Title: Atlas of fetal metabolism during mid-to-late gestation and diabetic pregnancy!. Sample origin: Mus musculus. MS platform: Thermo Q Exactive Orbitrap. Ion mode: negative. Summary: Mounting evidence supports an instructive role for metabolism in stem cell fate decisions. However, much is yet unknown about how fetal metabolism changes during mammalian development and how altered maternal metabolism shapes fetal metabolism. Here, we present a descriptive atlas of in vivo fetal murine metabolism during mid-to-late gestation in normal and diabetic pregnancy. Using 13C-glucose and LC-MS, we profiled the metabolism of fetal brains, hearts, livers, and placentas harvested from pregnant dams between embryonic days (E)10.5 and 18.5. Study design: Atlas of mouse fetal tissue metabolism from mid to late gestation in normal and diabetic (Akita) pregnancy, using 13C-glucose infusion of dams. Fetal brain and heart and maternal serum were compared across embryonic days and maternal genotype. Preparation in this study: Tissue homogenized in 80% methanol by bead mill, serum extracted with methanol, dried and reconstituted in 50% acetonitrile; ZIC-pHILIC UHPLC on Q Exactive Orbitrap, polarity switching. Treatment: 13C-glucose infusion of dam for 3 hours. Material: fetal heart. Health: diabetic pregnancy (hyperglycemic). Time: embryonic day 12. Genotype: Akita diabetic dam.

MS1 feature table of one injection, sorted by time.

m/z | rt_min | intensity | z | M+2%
771.118 | 7.47 | 9.0e4 | - | -
182.933 | 7.47 | 8.8e4 | - | -
110.007 | 7.47 | 8.4e4 | - | -
793.168 | 7.47 | 8.4e4 | - | -
279.076 | 7.47 | 8.1e4 | - | -
361.090 | 7.47 | 7.9e4 | - | -
526.116 | 7.47 | 7.4e4 | - | -
330.140 | 7.47 | 7.3e4 | - | -
253.055 | 7.47 | 6.5e4 | - | -
842.161 | 7.47 | 6.2e4 | - | -
397.121 | 7.47 | 5.6e4 | - | -
273.074 | 7.47 | 5.5e4 | - | -
667.116 | 7.47 | 5.5e4 | - | -
314.118 | 7.47 | 5.3e4 | - | -
359.118 | 7.47 | 5.3e4 | - | -
139.005 | 7.47 | 5.2e4 | - | -
527.085 | 7.47 | 4.5e4 | - | -
384.102 | 7.47 | 4.5e4 | - | -
297.971 | 7.47 | 4.3e4 | - | -
377.102 | 7.47 | 4.1e4 | - | -
165.003 | 7.47 | 4.1e4 | - | -
113.059 | 7.47 | 3.6e4 | - | -
145.036 | 7.47 | 3.2e4 | - | -
122.031 | 7.52 | 2.6e5 | - | -
255.008 | 7.52 | 1.4e5 | - | -
292.057 | 7.52 | 1.1e5 | - | -
236.076 | 7.52 | 9.2e4 | - | -
365.134 | 7.52 | 9.1e4 | - | -
268.094 | 7.52 | 8.3e4 | - | -
167.042 | 7.52 | 7.3e4 | - | -
121.039 | 7.52 | 7.1e4 | - | -
371.081 | 7.52 | 6.8e4 | - | -
376.099 | 7.52 | 6.7e4 | - | -
269.097 | 7.52 | 5.7e4 | - | -
77.038 | 7.52 | 4.8e4 | - | -
116.034 | 7.52 | 4.8e4 | - | -
145.082 | 7.52 | 4.6e4 | - | -
242.096 | 7.52 | 4.6e4 | - | -
382.102 | 7.52 | 3.8e4 | - | -
385.105 | 7.52 | 3.8e4 | - | -
282.064 | 7.52 | 3.0e4 | - | -
121.013 | 7.52 | 3.0e4 | - | -
170.995 | 7.58 | 2.1e5 | - | -
196.027 | 7.58 | 1.8e5 | - | -
417.093 | 7.58 | 1.8e5 | - | -
471.102 | 7.58 | 1.6e5 | - | -
272.107 | 7.58 | 1.6e5 | - | -
321.129 | 7.58 | 1.5e5 | - | -
267.090 | 7.58 | 1.1e5 | - | -
182.988 | 7.58 | 9.8e4 | - | -
466.121 | 7.58 | 7.2e4 | - | -
286.005 | 7.58 | 6.7e4 | - | -
414.083 | 7.58 | 6.1e4 | - | -
182.979 | 7.58 | 5.6e4 | - | -
165.032 | 7.58 | 5.6e4 | - | -
189.039 | 7.58 | 5.2e4 | - | -
299.117 | 7.58 | 4.9e4 | - | -
188.102 | 7.58 | 4.4e4 | - | -
311.167 | 7.58 | 4.0e4 | - | -
286.090 | 7.58 | 4.0e4 | - | -
325.183 | 7.58 | 3.9e4 | - | -
220.072 | 7.63 | 2.6e5 | - | -
144.005 | 7.63 | 2.0e5 | - | -
150.057 | 7.63 | 1.6e5 | - | -
290.061 | 7.63 | 1.1e5 | - | -
271.059 | 7.63 | 9.8e4 | - | -
433.054 | 7.63 | 9.8e4 | - | -
199.036 | 7.63 | 7.3e4 | - | -
328.057 | 7.63 | 7.0e4 | - | -
295.092 | 7.63 | 5.0e4 | - | -
569.184 | 7.63 | 4.5e4 | - | -
292.023 | 7.63 | 3.7e4 | - | -
593.141 | 7.68 | 2.2e5 | 1 | -
327.111 | 7.68 | 1.7e5 | - | -
332.128 | 7.68 | 1.6e5 | 1 | 24
328.114 | 7.68 | 1.4e5 | - | -
599.161 | 7.68 | 1.2e5 | - | -
324.092 | 7.68 | 1.1e5 | - | -
293.041 | 7.68 | 1.1e5 | - | -
292.096 | 7.68 | 5.6e4 | - | -
292.093 | 7.68 | 4.9e4 | - | -
217.013 | 7.68 | 4.8e4 | - | -
306.093 | 7.68 | 4.7e4 | - | -
455.093 | 7.68 | 4.5e4 | - | -
308.040 | 7.68 | 4.1e4 | - | -
625.157 | 7.68 | 3.8e4 | - | -
292.062 | 7.68 | 3.7e4 | - | -
114.956 | 7.68 | 3.2e4 | - | -
237.090 | 7.68 | 2.6e4 | - | -
282.279 | 7.68 | 2.3e4 | - | -
130.040 | 7.73 | 2.5e5 | - | -
152.533 | 7.73 | 2.4e5 | 2 | -
264.108 | 7.73 | 1.8e5 | - | -
130.999 | 7.73 | 1.6e5 | - | -
145.997 | 7.73 | 1.4e5 | - | -
302.053 | 7.73 | 9.1e4 | - | -
579.145 | 7.73 | 7.8e4 | - | -
573.124 | 7.73 | 6.9e4 | 1 | -
521.129 | 7.73 | 4.6e4 | - | -
244.021 | 7.73 | 3.9e4 | - | -
